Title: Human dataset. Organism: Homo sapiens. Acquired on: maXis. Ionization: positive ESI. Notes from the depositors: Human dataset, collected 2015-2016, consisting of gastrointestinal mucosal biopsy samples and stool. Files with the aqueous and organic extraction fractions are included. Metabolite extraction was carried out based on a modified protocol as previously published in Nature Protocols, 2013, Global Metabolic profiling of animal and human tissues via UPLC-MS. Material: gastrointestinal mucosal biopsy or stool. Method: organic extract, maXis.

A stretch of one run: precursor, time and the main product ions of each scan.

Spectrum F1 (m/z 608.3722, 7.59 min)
217.1000 / 1000 | 184.0680 / 727 | 453.3426 / 490 | 125.0545 / 462 | 478.3088 / 275 | 218.1035 / 260 | 143.0657 / 258 | 454.3463 / 234 | 168.0985 / 227 | 341.2948 / 225 | 294.3065 / 179 | 469.3740 / 177 | 307.2899 / 175 | 467.3585 / 164 | 395.3033 / 159 | 342.2947 / 144 | 154.0216 / 142 | 180.0340 / 137 | 186.1039 / 133 | 340.1024 / 124 | 508.3875 / 116 | 327.2127 / 110 | 606.3559 / 110 | 392.2783 / 104 | 185.0735 / 97 | 115.0750 / 96 | 279.0529 / 96 | 233.0488 / 94

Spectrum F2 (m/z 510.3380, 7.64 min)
369.3242 / 1000 | 370.3257 / 260 | 338.3290 / 147 | 155.0042 / 57 | 339.3342 / 48

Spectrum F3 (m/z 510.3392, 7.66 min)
369.3239 / 1000 | 370.3271 / 267 | 338.3293 / 202 | 155.0049 / 73 | 339.3341 / 50

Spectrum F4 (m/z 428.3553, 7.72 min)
428.3559 / 1000 | 369.2857 / 291 | 144.0937 / 257 | 184.0646 / 210 | 267.2555 / 112 | 311.2830 / 80 | 240.0822 / 76 | 230.0473 / 67 | 198.9915 / 60 | 229.8032 / 58 | 109.0979 / 55 | 271.0751 / 55 | 169.0416 / 55 | 137.0249 / 50 | 162.9443 / 50 | 174.9910 / 48 | 195.0419 / 48 | 163.0097 / 47 | 296.2072 / 47 | 335.1494 / 47 | 129.0506 / 47 | 148.9748 / 47 | 194.1491 / 47 | 149.9736 / 46 | 223.1031 / 45 | 410.0651 / 45 | 105.0629 / 44 | 154.9345 / 44

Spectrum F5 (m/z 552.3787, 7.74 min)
184.0659 / 1000 | 552.3778 / 204 | 104.1022 / 161 | 185.0686 / 73 | 534.3669 / 46 | 369.3195 / 43 | 124.9941 / 42

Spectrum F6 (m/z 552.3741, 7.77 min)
184.0641 / 1000 | 104.1011 / 201 | 552.3713 / 190 | 369.3145 / 78 | 534.3619 / 74 | 185.0679 / 68 | 258.0964 / 67 | 124.9929 / 53 | 370.3225 / 46

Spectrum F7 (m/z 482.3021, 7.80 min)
341.2892 / 1000 | 342.2958 / 241 | 310.2971 / 200 | 383.3139 / 153 | 216.0520 / 86 | 421.2550 / 76 | 163.0087 / 73 | 272.9140 / 70 | 340.2742 / 70 | 155.0016 / 68 | 310.3349 / 60 | 339.2750 / 59 | 121.0950 / 56 | 198.0955 / 54 | 252.0125 / 51 | 384.3184 / 51 | 184.0644 / 48 | 135.1094 / 46 | 240.9814 / 45 | 149.9340 / 45 | 311.3056 / 45 | 229.1338 / 44 | 239.2350 / 44 | 193.0125 / 43 | 327.0465 / 43 | 341.3396 / 43 | 154.9353 / 41 | 130.0410 / 40

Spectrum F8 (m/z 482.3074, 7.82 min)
341.2920 / 1000 | 310.2972 / 219 | 342.2964 / 173 | 383.3149 / 108 | 155.0097 / 93 | 98.9805 / 91 | 478.3065 / 76 | 163.0090 / 75 | 184.0631 / 74 | 216.0523 / 70 | 127.1102 / 55 | 384.3235 / 54 | 163.0978 / 51 | 240.9780 / 50 | 339.2771 / 49 | 121.1014 / 48 | 183.0227 / 48 | 151.0037 / 47 | 100.1268 / 46 | 185.0777 / 46 | 124.9990 / 45 | 211.0510 / 45 | 195.1850 / 44 | 167.1410 / 44 | 132.0974 / 43 | 240.9409 / 43 | 152.9887 / 42 | 167.0973 / 42

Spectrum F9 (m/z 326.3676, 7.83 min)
326.3669 / 1000 | 186.2149 / 216 | 184.2001 / 44 | 187.2184 / 35 | 258.7878 / 16 | 251.9081 / 15 | 188.2196 / 14 | 245.0309 / 14 | 182.1526 / 14 | 136.9234 / 13 | 125.0946 / 13 | 233.8938 / 13 | 141.9545 / 13 | 185.1994 / 13 | 204.9430 / 13 | 294.7131 / 13 | 159.1141 / 13 | 98.9805 / 12 | 150.1281 / 12 | 160.0583 / 12 | 268.1992 / 12 | 121.1635 / 12 | 231.0428 / 12 | 303.0632 / 12 | 169.0610 / 12 | 266.2529 / 12 | 135.0101 / 12 | 136.9502 / 12

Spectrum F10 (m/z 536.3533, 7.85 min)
395.3393 / 1000 | 396.3417 / 275 | 364.3465 / 215 | 155.0065 / 127 | 397.3462 / 77 | 321.3047 / 71 | 109.0984 / 66 | 173.0143 / 66 | 365.3500 / 59 | 216.0580 / 48 | 97.0981 / 47 | 184.0659 / 46 | 377.3230 / 41 | 163.1456 / 40

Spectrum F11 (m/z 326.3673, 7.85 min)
326.3676 / 1000 | 186.2160 / 344 | 184.1988 / 43 | 187.2179 / 41

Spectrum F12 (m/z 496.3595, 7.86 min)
184.0667 / 1000 | 173.0204 / 157 | 169.1879 / 156 | 142.0212 / 139 | 273.1277 / 130 | 201.0014 / 107 | 313.2621 / 107 | 171.9892 / 98 | 340.9706 / 98 | 362.0917 / 97 | 119.0427 / 96 | 321.1678 / 96 | 128.0556 / 94 | 164.9692 / 94 | 145.9805 / 93 | 478.3121 / 93 | 268.9359 / 92 | 322.3387 / 92 | 316.9675 / 89 | 479.3186 / 89 | 162.0969 / 87 | 295.1810 / 87 | 136.9207 / 86 | 367.7875 / 86 | 239.0230 / 83 | 252.0031 / 82 | 144.9951 / 81 | 160.0811 / 81
